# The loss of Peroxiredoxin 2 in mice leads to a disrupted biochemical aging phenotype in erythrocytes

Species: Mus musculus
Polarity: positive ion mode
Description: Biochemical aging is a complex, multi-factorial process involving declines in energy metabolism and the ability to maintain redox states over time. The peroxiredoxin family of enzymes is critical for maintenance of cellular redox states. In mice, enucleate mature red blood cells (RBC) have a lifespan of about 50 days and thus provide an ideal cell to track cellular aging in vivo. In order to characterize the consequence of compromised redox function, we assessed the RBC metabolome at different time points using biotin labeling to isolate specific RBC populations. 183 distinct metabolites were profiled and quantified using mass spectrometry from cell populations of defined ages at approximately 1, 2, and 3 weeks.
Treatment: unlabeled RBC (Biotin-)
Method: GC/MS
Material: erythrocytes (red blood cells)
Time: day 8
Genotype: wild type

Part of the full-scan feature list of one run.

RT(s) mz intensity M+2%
182 221.1 9.5e7 11
182 205.1 6.9e6 19
182 224.1 1.8e6 -
182 218.5 1.6e6 -
182 219.1 1.1e6 -
182 95.1 1.0e6 -
182 217.2 5.7e5 -
183 220.4 1.0e6 -
184 186.6 4.2e5 -
185 72.0 5.5e6 -
186 145.2 3.4e5 -
186 130.1 5.1e6 -
186 144.2 1.7e6 -
188 151.1 6.7e5 -
189 58.1 2.1e6 -
190 147.1 9.0e6 9
190 153.0 5.1e6 -
190 155.0 2.0e6 6
190 66.1 9.7e5 -
190 131.1 8.2e5 -
190 181.1 7.9e5 -
190 183.1 3.6e5 -
190 152.0 3.5e5 -
190 151.2 3.3e5 -
190 117.1 3.1e5 -
190 93.1 3.1e5 -
190 145.8 4.0e5 -
197 56.0 1.0e6 -
197 69.1 5.8e5 -
197 144.1 5.5e5 -
202 131.0 4.9e5 -
202 147.1 1.1e7 6
202 146.0 9.7e5 -
202 203.2 9.4e5 15
202 66.1 8.2e5 -
202 114.1 6.2e5 -
202 145.1 3.2e5 -
203 101.1 7.0e6 -
203 86.1 3.0e6 -
203 58.1 8.0e6 -
